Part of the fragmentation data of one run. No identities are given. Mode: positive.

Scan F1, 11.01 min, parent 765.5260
765.5325: 100, 707.3928: 14, 338.1661: 10, 707.3640: 8, 707.3451: 7, 405.1544: 6, 279.1064: 5, 725.8281: 5, 309.9544: 4, 386.1838: 4, 287.0302: 4, 463.9375: 4, 590.0742: 4, 662.7758: 4, 670.3044: 4, 717.3956: 4, 731.8658: 4, 747.3965: 4, 525.7818: 3, 530.1209: 3, 717.4147: 3, 454.1372: 3

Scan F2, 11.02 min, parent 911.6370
911.6389: 100, 769.8980: 15, 749.8406: 13, 643.7460: 11, 758.3622: 10, 577.2866: 8, 104.0549: 7, 889.8652: 7, 699.4496: 7, 373.2168: 6, 649.9442: 6, 723.4199: 6, 452.7968: 6, 831.5815: 6, 709.3616: 5

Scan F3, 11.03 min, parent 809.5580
809.5629: 100, 751.4025: 11, 632.9280: 9, 792.4813: 8, 441.2090: 7, 801.5671: 7, 277.1844: 6, 462.0153: 6, 666.8607: 6, 361.1560: 6, 709.3307: 6, 325.2504: 5, 474.9063: 5, 620.2559: 5, 533.1781: 5, 501.2569: 5, 551.3154: 5, 566.3182: 5, 596.8976: 5, 465.2264: 4, 532.1832: 4

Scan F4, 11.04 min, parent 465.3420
425.2781: 100, 89.0663: 89, 422.2341: 85, 70.0703: 73, 422.2448: 59, 133.0885: 50, 385.1763: 48, 391.2860: 43, 122.1004: 41, 87.0441: 38, 337.2690: 35, 314.0279: 34, 425.2976: 34, 149.0577: 31, 158.9991: 31, 333.2450: 31, 356.2531: 29, 365.1907: 29, 445.2648: 29, 151.0983: 27, 207.1030: 27, 257.0744: 27

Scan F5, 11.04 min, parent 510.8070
309.2960: 100, 385.1844: 85, 386.1645: 62, 463.3778: 45, 281.2480: 39, 389.2237: 39, 353.2336: 38, 490.3121: 37, 305.2114: 36, 475.3406: 33, 273.1196: 32, 429.2050: 30, 216.9232: 29, 240.1342: 29, 256.9395: 29, 211.1763: 28, 405.3050: 26, 429.1909: 26, 225.9575: 25, 253.1712: 25, 388.8166: 25, 440.1389: 25

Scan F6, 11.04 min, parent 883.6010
883.6092: 100, 753.1069: 10, 521.1439: 9, 520.1470: 6, 374.2796: 5, 239.1599: 5, 359.1985: 4, 614.6495: 4, 866.8873: 4, 767.4716: 4, 356.1877: 4, 229.0931: 3, 654.8885: 3

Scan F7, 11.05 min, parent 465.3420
422.2439: 100, 138.1426: 85, 424.2401: 66, 385.1688: 49, 85.1052: 41, 280.2332: 39, 89.0624: 34, 385.1854: 33, 89.0691: 31, 151.1004: 29, 287.1069: 28, 402.8297: 27, 235.1168: 26, 319.1916: 25, 377.1391: 25, 437.1854: 25, 149.1289: 24, 325.1806: 24, 409.2346: 24, 418.3910: 24, 425.2713: 24, 448.1524: 24

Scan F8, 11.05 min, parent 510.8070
175.0708: 100, 117.0924: 84, 133.0865: 76, 115.0787: 70, 215.1871: 70, 487.3801: 70, 450.8157: 65, 385.1817: 59, 401.0562: 59, 470.2917: 57, 390.2826: 57, 460.5529: 57, 296.2157: 54, 453.1559: 54, 457.4067: 54, 494.1797: 54, 88.0751: 51, 167.0993: 49, 213.0537: 49, 331.0478: 49, 372.1648: 49, 374.1964: 49

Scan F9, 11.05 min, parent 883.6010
883.5900: 100, 712.2841: 9, 313.0924: 7, 357.1506: 7, 623.8662: 6, 696.9294: 6, 569.0015: 5, 711.2015: 5, 843.9669: 5, 866.2780: 5, 875.5602: 5, 656.7629: 4, 729.2991: 4

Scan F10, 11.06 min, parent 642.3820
483.2534: 100, 558.3821: 82, 544.0437: 79, 327.1496: 54, 238.2639: 52, 443.1387: 48, 219.1609: 46, 460.7020: 46, 496.3396: 46, 561.9301: 43, 216.1534: 39, 71.0872: 38, 418.1852: 34, 348.2171: 33, 371.2193: 33, 385.1798: 33, 613.3607: 33, 505.3327: 31, 511.3759: 31, 181.1333: 30, 213.1134: 30, 342.2846: 30

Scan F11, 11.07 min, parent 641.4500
291.1965: 100, 319.1049: 100, 177.1075: 93, 206.1904: 85, 606.3930: 85, 89.0645: 81, 372.9481: 78, 132.0355: 74, 234.1075: 74, 318.0514: 74, 117.0900: 70, 233.0710: 70, 475.7141: 70, 277.0700: 67, 356.1089: 67, 460.2794: 67, 494.2077: 67, 557.2480: 67

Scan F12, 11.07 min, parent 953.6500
953.6603: 100, 914.0339: 15, 583.7740: 13, 824.5664: 10, 533.5216: 8, 847.7210: 8, 639.8718: 6, 560.6165: 6, 783.6821: 6, 374.3192: 5, 467.1245: 5, 909.2375: 5, 911.5081: 5, 729.1902: 4, 940.1085: 4, 175.1332: 4, 867.9357: 4, 869.7732: 4, 941.4368: 4

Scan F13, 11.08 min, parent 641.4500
400.7413: 100, 605.3436: 87, 133.0843: 81, 473.6636: 56, 200.8687: 52, 326.9444: 48, 454.2712: 46, 457.0750: 46, 595.0817: 46, 232.1683: 44, 241.0954: 41, 435.2511: 41, 600.9541: 41, 409.7733: 39, 599.2879: 39, 386.1699: 37, 603.3760: 37, 263.1911: 35, 477.7601: 35, 598.4086: 35, 150.0844: 33, 641.4566: 33

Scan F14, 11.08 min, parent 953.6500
953.6584: 100, 715.4378: 6, 752.3811: 6, 768.9694: 6, 824.6018: 6, 766.9418: 5, 226.9568: 5, 424.7841: 5, 470.1592: 5, 617.1729: 5, 912.9526: 5, 935.5532: 5, 756.8289: 4, 872.9119: 4, 909.4474: 4, 309.1823: 4, 782.7688: 4, 871.9709: 4

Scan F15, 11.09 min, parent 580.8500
480.4793: 100, 259.2625: 90, 553.3392: 83, 124.0711: 63, 453.1937: 59, 521.2932: 59, 577.3951: 56, 500.1750: 51, 153.0665: 49, 349.1953: 49, 354.1979: 46, 357.2462: 46, 545.2932: 46, 133.0845: 44, 183.1602: 44, 217.0863: 44, 239.1015: 44, 311.0174: 44, 339.0922: 44, 355.8800: 44, 435.2748: 44, 483.0910: 44

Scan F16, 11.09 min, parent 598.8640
315.8039: 100, 499.3501: 33, 218.1550: 25, 320.1961: 21, 496.5269: 21, 429.0895: 20, 175.1354: 20, 359.1808: 19, 373.2023: 19, 527.5084: 19, 535.8005: 18, 326.2489: 17, 89.0590: 17, 591.1977: 17, 333.2741: 14, 508.8875: 14, 176.1356: 14, 236.9980: 14, 582.3462: 14, 250.9029: 13, 290.2115: 13, 295.2053: 13

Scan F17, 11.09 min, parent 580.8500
354.2457: 100, 239.1668: 79, 329.2063: 70, 184.1087: 61, 398.3197: 51, 306.2096: 47, 123.1171: 42, 507.2881: 40, 547.8611: 39, 430.2255: 37, 96.9239: 35, 166.0922: 35, 414.2540: 35, 456.1597: 35, 563.3663: 35, 117.0944: 33, 147.0759: 33, 480.7211: 33, 563.3909: 33, 252.7991: 32, 254.0389: 32, 285.2349: 32

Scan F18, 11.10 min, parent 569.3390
569.3448: 100, 133.0887: 65, 89.0619: 27, 547.8418: 22, 240.0608: 12, 299.1581: 11, 422.7697: 11, 283.1887: 10, 207.0742: 10, 124.0739: 9, 308.1330: 9, 529.0258: 9, 321.2772: 8, 371.2234: 8, 443.1400: 8, 505.1762: 8, 173.1221: 8, 219.1768: 8, 395.1651: 8, 109.0652: 8, 221.1344: 7, 245.1524: 7

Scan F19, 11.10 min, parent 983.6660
983.6627: 100, 195.0977: 6, 938.4731: 5, 130.9066: 4, 191.1165: 4, 636.9012: 4, 429.0580: 4, 787.0353: 4, 839.9810: 4, 760.0764: 4, 942.9604: 4

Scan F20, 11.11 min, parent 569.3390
371.2440: 100, 389.2500: 75, 133.0840: 61, 290.0576: 45, 504.3110: 31, 438.0976: 28, 353.2176: 26, 411.2240: 26, 498.0338: 26, 116.0848: 25, 177.1072: 25, 475.9003: 25, 524.2537: 25, 170.0849: 24, 210.1089: 24, 238.1831: 24, 394.0775: 24, 467.3124: 24, 133.0602: 22, 177.1145: 22, 192.9296: 22, 219.0754: 22

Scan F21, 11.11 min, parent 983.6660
983.6552: 100, 910.4833: 4, 692.3502: 4, 732.7783: 3, 827.8248: 2, 941.7632: 2, 853.5197: 2, 733.1489: 2, 902.9989: 2, 780.2043: 2, 347.2877: 2, 698.7679: 2, 641.4892: 2, 677.2768: 2, 966.3251: 2

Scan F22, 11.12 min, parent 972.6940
729.1991: 100, 174.9744: 86, 223.0865: 80, 871.5764: 69, 927.1128: 63, 734.4708: 60, 462.3153: 57, 891.9950: 57, 804.9877: 54, 955.2496: 54, 465.7503: 51, 927.2567: 51

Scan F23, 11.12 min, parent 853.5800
853.5897: 100, 742.9316: 8, 721.3056: 7, 694.0726: 6, 753.3798: 6, 796.5673: 6, 154.0446: 5, 477.0585: 5, 795.4377: 5, 797.4205: 5, 541.3111: 5, 567.8202: 4, 705.0812: 4, 795.3937: 4

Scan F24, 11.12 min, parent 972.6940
972.6824: 100, 926.2383: 5, 467.2204: 4, 416.9941: 4, 625.2401: 4, 676.0625: 4, 722.9485: 3, 927.7682: 3, 747.2819: 3, 926.9167: 3, 821.1107: 3

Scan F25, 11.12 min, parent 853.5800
853.5890: 100, 373.1094: 5, 382.9810: 5, 466.2921: 5, 495.3265: 5, 737.4177: 5, 795.4182: 5, 313.1908: 5, 529.2876: 5, 648.1290: 5, 848.1363: 5, 177.0283: 4, 519.0556: 4

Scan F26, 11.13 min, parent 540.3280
467.8141: 100, 467.3044: 66, 117.0906: 46, 275.2061: 27, 135.1139: 23, 265.1363: 19, 509.9051: 19, 459.9561: 19, 307.2266: 18, 373.1289: 18, 389.3333: 18, 416.8722: 17, 85.1042: 16, 89.0605: 16, 394.1636: 16, 459.1512: 16, 534.3646: 15, 195.1345: 15, 221.2257: 15, 223.0921: 15

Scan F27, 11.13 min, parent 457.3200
457.3209: 100, 227.1603: 24, 296.1932: 21, 373.2241: 15, 201.0907: 14, 178.0288: 13, 340.7708: 13, 371.1978: 13, 416.3078: 12, 411.1306: 11, 439.3169: 10, 101.0549: 10, 401.1738: 10, 217.1491: 10, 231.0730: 10, 253.0143: 10, 371.2491: 10, 95.0473: 9, 321.0350: 9, 343.2253: 9, 417.2192: 9, 212.8646: 9

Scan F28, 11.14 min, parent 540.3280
467.3099: 100, 371.2220: 42, 467.3235: 38, 499.2246: 34, 498.9747: 21, 224.1041: 21, 154.0875: 19, 252.8857: 18, 492.3008: 17, 304.1458: 16, 410.0537: 16, 481.4777: 16, 379.1548: 16, 407.0853: 16, 377.2085: 14, 490.4160: 14, 210.1499: 13, 323.1317: 13, 115.0734: 12, 300.8945: 12, 327.2436: 12, 138.0874: 11

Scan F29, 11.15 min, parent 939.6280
939.6271: 100, 905.6804: 3, 453.8900: 3, 366.7263: 2, 750.7117: 2, 916.6683: 2, 117.0894: 2, 794.1719: 2, 857.9938: 2, 894.7403: 2, 737.5370: 2, 766.8867: 2, 839.4225: 2, 906.3071: 2, 291.2207: 2, 748.1409: 2, 772.9441: 2, 814.1040: 2, 822.5847: 2, 160.0795: 2, 478.9895: 2, 870.4977: 2

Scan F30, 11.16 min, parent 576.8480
576.8558: 100, 286.7943: 16, 502.2808: 15, 454.6813: 14, 540.8542: 11, 128.0436: 11, 201.1110: 10, 484.9669: 10, 207.0697: 9, 211.1338: 9, 272.7415: 9, 301.0709: 9, 430.3345: 9, 401.0747: 9, 510.7975: 9, 307.1051: 8, 276.0018: 8, 305.1208: 8, 429.3136: 8, 429.3305: 8, 474.3022: 8, 541.3507: 8

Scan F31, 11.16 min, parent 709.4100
709.4008: 100, 561.3431: 21, 313.0320: 21, 292.7717: 20, 496.3416: 20, 547.2169: 18, 581.1544: 17, 561.3917: 14, 578.2769: 14, 612.2841: 13

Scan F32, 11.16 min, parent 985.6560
985.6462: 100, 648.1653: 8, 169.0221: 6, 642.3184: 6, 940.2891: 4, 780.0211: 3, 774.3842: 3, 826.0459: 3, 922.8052: 3, 317.1330: 3

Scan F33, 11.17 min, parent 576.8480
429.3189: 100, 235.1396: 90, 176.1369: 73, 474.6901: 47, 540.8422: 41, 197.1642: 37, 431.3821: 37, 540.8648: 37, 173.0928: 36, 320.2540: 33, 536.2267: 32, 159.1382: 31, 443.1579: 31, 518.3235: 31, 559.5316: 30, 173.1183: 27, 451.9788: 27, 291.2016: 26, 496.8336: 26, 532.0579: 26, 99.0786: 24, 307.1411: 24

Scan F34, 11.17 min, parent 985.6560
985.6514: 100, 733.0056: 14, 896.1829: 10, 968.6647: 8, 632.0977: 6, 840.7995: 6, 665.8676: 6, 695.9396: 6, 898.0818: 6, 459.1827: 5

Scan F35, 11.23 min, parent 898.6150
898.6212: 100, 863.3675: 63, 686.7474: 32, 636.0329: 31, 881.6564: 27, 755.4140: 26, 840.4750: 25, 854.3285: 25, 103.0785: 23, 839.4626: 21, 107.0747: 20, 615.7153: 20, 805.9963: 20, 772.7961: 19, 722.3091: 18, 818.0914: 18

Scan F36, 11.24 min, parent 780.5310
780.5416: 100, 495.4592: 16, 722.5707: 13, 629.4387: 10, 484.9229: 9, 184.0675: 8, 553.2341: 8, 696.3760: 7, 745.3368: 7, 759.4751: 7, 568.6294: 7, 282.1481: 7, 749.4297: 6, 724.1284: 5

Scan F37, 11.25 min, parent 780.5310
780.5320: 100, 703.9278: 22, 746.4556: 15, 467.2558: 11, 697.9879: 11, 579.1712: 11, 688.9131: 9, 744.4217: 9, 492.2774: 8, 667.9885: 8, 549.6523: 7, 651.2175: 7, 695.7026: 7, 721.2463: 7, 727.4356: 7, 763.4414: 7

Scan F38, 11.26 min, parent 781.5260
781.5272: 100, 700.4747: 14, 675.1140: 12, 700.9216: 9, 267.1935: 7, 686.0062: 7, 696.3337: 7, 759.3098: 6, 529.9360: 6, 629.0367: 6, 403.3595: 6, 320.0099: 5, 388.0692: 5, 556.6551: 5, 755.5885: 5

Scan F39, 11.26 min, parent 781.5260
781.5312: 100, 444.2194: 10, 524.1603: 10, 672.5668: 8, 658.9787: 6, 726.2343: 5, 382.8124: 5, 388.2277: 5, 460.9108: 5, 319.2216: 5, 440.7968: 5, 261.0979: 5, 717.2708: 5, 741.4054: 5, 764.1548: 5, 772.9198: 5, 367.1008: 4, 434.2393: 4, 451.7867: 4, 244.8683: 4, 413.1139: 4, 505.8400: 4

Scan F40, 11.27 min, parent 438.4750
257.1510: 100, 163.1565: 77, 203.1707: 77, 323.1601: 65, 397.2078: 65, 106.9694: 63, 202.8669: 57, 376.2661: 55, 105.0775: 53, 89.0640: 45, 305.2851: 43, 393.2507: 38, 233.0720: 37, 307.0762: 35, 177.1048: 33, 192.9925: 33, 430.1848: 33, 201.0035: 32, 257.2960: 32, 261.1600: 32, 132.9837: 30, 154.1300: 30

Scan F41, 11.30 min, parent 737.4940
737.4985: 100, 440.1913: 7, 97.1076: 5, 459.1339: 4, 679.4446: 4, 683.5170: 3, 513.1907: 3, 561.3815: 3, 300.9842: 3, 505.3953: 3, 506.2511: 3, 514.3485: 3

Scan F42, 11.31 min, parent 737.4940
737.5001: 100, 328.1960: 17, 671.2720: 9, 598.7592: 8, 119.0114: 7, 619.0307: 7, 595.3152: 7, 647.8845: 5, 708.4688: 5, 547.3057: 5, 389.2271: 4, 141.1397: 4, 259.0910: 4, 345.0838: 4, 575.7979: 4, 219.1154: 4, 591.3835: 4, 594.2629: 4, 151.0710: 3, 89.0550: 3, 426.1897: 3, 495.3397: 3

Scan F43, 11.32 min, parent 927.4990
496.3362: 100, 546.2169: 95, 467.9514: 93, 685.4996: 93, 761.3746: 60, 907.5591: 60, 847.7749: 58, 444.7461: 49, 886.8192: 49, 513.9606: 44, 611.9774: 44, 918.5289: 42

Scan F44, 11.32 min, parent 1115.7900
1115.7845: 100, 1045.8826: 10, 414.9451: 8, 1016.6813: 8, 716.6478: 8, 831.5404: 8, 440.1527: 6, 836.0920: 6, 864.4356: 6, 979.2275: 5

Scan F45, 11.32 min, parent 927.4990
927.4985: 100, 490.8381: 3, 761.8479: 3, 905.5843: 2, 534.2456: 2, 648.7667: 2, 578.2601: 2, 123.9412: 2

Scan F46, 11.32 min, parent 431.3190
203.1343: 100, 124.0493: 89, 262.7960: 87, 391.3238: 84, 207.0183: 76, 187.0636: 66, 350.2529: 61, 391.3068: 58, 277.2788: 55, 350.1583: 55, 227.1004: 53, 148.0252: 50, 185.1312: 47, 290.2531: 47

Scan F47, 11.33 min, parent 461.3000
264.1809: 100, 317.1556: 100, 305.1987: 81, 409.7506: 76, 129.1060: 68, 133.8625: 65, 253.0950: 57, 372.3299: 54, 331.1653: 51, 85.0968: 49, 165.9269: 49, 193.0819: 49, 227.0432: 49, 287.2307: 49, 293.1674: 49, 376.3179: 49, 383.3304: 49, 389.2496: 49, 458.7089: 49

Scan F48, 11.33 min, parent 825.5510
825.5534: 100, 705.2911: 7, 765.7424: 6, 685.1790: 6, 485.6548: 5, 625.8382: 5, 614.4064: 4, 560.8032: 4, 636.3491: 4, 613.3920: 4, 664.1478: 4, 816.8885: 4, 695.1204: 3, 579.2398: 3, 591.1030: 3, 784.9583: 3, 745.2795: 3

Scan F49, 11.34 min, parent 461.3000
141.1011: 100, 422.2668: 88, 376.3168: 60, 413.7782: 57, 420.3499: 55, 420.2622: 45, 401.3046: 40, 243.0597: 38, 97.0739: 36, 233.1145: 36, 363.2522: 36, 371.2429: 36, 371.2639: 36, 399.3220: 36, 404.2857: 36, 303.1361: 34, 390.0650: 34, 219.1419: 33, 348.2696: 33, 380.1831: 33, 148.9285: 31, 189.1223: 31

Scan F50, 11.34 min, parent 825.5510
825.5581: 100, 620.3189: 33, 367.1335: 17, 356.1426: 16, 781.2216: 14, 667.3919: 13, 562.0997: 9, 785.2966: 8, 802.9446: 8, 298.2467: 7, 483.2673: 7, 450.7645: 7, 795.8120: 7, 448.9907: 6, 615.8691: 6, 662.9516: 6, 619.1542: 6, 784.9594: 6, 442.9343: 5, 754.3068: 5, 811.5153: 5

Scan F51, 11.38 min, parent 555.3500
371.2381: 100, 221.1444: 86, 219.1631: 76, 117.0933: 64, 472.9651: 64, 309.2918: 62, 429.1140: 56, 320.3601: 55, 57.0329: 53, 59.0536: 45, 266.2100: 41, 361.9489: 41, 301.1756: 39, 241.8643: 38, 525.8573: 38, 521.8138: 35, 311.2777: 33, 516.2682: 33, 533.8215: 33, 89.0589: 32, 233.1763: 30, 274.1708: 30

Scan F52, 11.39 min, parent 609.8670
447.2909: 100, 391.1013: 71, 140.9641: 59, 262.1185: 59, 508.8202: 57, 592.4495: 55, 433.7230: 51, 441.0054: 51, 554.3119: 51, 194.1254: 49, 351.1727: 47, 566.4034: 47, 568.0156: 47, 577.3195: 47, 233.1769: 45, 255.1640: 45, 484.2572: 45, 592.4818: 45, 442.7834: 43, 98.9156: 41, 406.1667: 41, 569.3304: 41

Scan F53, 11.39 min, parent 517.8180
121.1066: 100, 418.4443: 88, 497.3106: 79, 416.2401: 67, 222.1114: 63, 96.9199: 60, 477.2939: 56, 406.8197: 53, 419.2091: 53, 235.0852: 51, 247.0984: 49, 347.0132: 49, 435.9391: 49, 237.1105: 47, 249.1439: 44, 343.2250: 44, 496.8232: 44, 324.0687: 42, 419.0875: 42

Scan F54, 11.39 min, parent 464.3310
171.1356: 100, 424.2863: 13, 172.1489: 12, 233.1537: 7, 215.1825: 7, 324.1854: 6, 133.0844: 6, 323.2638: 5, 403.2437: 5, 426.1742: 5, 390.9777: 5, 285.2092: 4, 336.9980: 4, 447.1613: 4, 456.3224: 4

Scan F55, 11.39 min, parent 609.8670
231.0988: 100, 603.7050: 60, 566.3065: 54, 319.0930: 50, 283.2748: 46, 470.9459: 46, 576.3785: 46, 292.8219: 44, 564.0511: 44, 177.1116: 42, 374.2939: 42, 402.0321: 42, 444.2369: 42, 504.6509: 42, 569.2651: 42, 117.0921: 40, 59.0496: 37, 284.2609: 37, 423.0451: 37, 445.9192: 37, 449.2347: 37, 517.8998: 37

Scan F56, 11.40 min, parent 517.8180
462.2458: 100, 235.1374: 56, 377.1967: 51, 395.1275: 49, 334.7880: 47, 343.2173: 47, 462.3136: 47, 155.9562: 44, 227.0954: 44, 333.2828: 44, 362.1811: 44, 430.1949: 44, 495.7906: 44, 500.3618: 44, 362.1975: 42, 478.2030: 42, 101.0644: 40, 122.1091: 40, 269.8947: 40, 270.1009: 40, 478.2848: 40, 484.5155: 40

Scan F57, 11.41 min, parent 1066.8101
582.4503: 100, 1049.7845: 86, 1050.5913: 81, 1050.7931: 72, 349.2669: 69, 857.6197: 69, 735.1857: 61, 1025.9550: 61, 233.1853: 58, 465.3467: 58, 1049.7501: 58, 291.2163: 56, 604.7155: 56, 175.1322: 53, 636.6270: 53, 1022.2972: 53, 396.2453: 50, 654.9368: 50, 941.0172: 50

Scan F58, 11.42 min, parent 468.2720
128.0755: 100, 427.2170: 74, 339.1452: 62, 133.0832: 49, 307.2447: 48, 184.2076: 46, 395.2670: 44, 177.1171: 43, 347.1219: 41, 246.8642: 39, 95.0857: 36, 305.1563: 34, 316.1195: 34, 386.2419: 33, 428.1974: 33, 427.2792: 31, 451.2000: 31

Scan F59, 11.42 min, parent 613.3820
613.3875: 100, 415.2541: 11, 420.9599: 11, 361.2737: 10, 117.0584: 8, 523.2527: 8, 354.0869: 7, 571.7972: 7, 367.2895: 7, 189.0955: 6, 556.3558: 6, 525.8653: 6, 208.9165: 6, 477.0884: 6, 330.6976: 6, 375.1934: 6, 497.3383: 6, 227.0386: 5, 535.2365: 5, 263.9703: 5, 494.9175: 5, 526.3751: 5

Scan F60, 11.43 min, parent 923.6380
923.6347: 100, 878.9212: 4, 832.2798: 3, 906.3436: 3, 425.2751: 3, 413.0036: 3, 568.0121: 3, 840.0072: 3, 878.3078: 3, 719.5092: 3, 839.9211: 3, 891.1887: 3, 787.1475: 2

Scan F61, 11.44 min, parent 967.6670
539.4240: 100, 728.8306: 66, 939.3948: 66, 570.0002: 60, 884.1589: 60, 752.9590: 52, 245.0759: 50, 836.8405: 46, 870.5839: 46, 900.9683: 46, 926.2319: 46, 623.3744: 42, 817.0569: 40, 881.8819: 40, 845.9858: 38, 771.3649: 36, 883.5359: 36, 911.0537: 36

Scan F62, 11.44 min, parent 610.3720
89.0571: 100, 355.0684: 64, 175.0046: 54, 191.0163: 49, 465.2914: 47, 173.1370: 46, 269.8622: 46, 533.1727: 46, 322.2281: 42, 357.1085: 42, 463.3125: 42, 408.3536: 41, 450.9674: 41, 123.9397: 39, 253.2058: 39, 525.3441: 39, 594.1746: 39, 333.1774: 37, 467.3600: 36, 173.1230: 34, 297.8922: 34, 340.9903: 34

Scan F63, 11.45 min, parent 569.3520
496.8289: 100, 232.9067: 95, 133.0915: 92, 89.0588: 83, 219.0203: 70, 496.3282: 66, 552.5483: 59, 376.8150: 57, 195.1295: 56, 518.3408: 54, 533.3118: 46, 432.2368: 40, 534.3478: 40, 209.1064: 32, 400.1964: 32, 528.3766: 32, 541.7819: 32, 558.7192: 32, 496.3387: 31, 207.1323: 30, 468.8444: 30, 319.1814: 29

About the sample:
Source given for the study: cover crops
Preparation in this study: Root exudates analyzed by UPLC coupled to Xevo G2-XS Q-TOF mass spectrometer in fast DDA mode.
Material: root exudate
Project: CoverCrop RootExudates LCMS/MS DDA
Keywords: cover crops
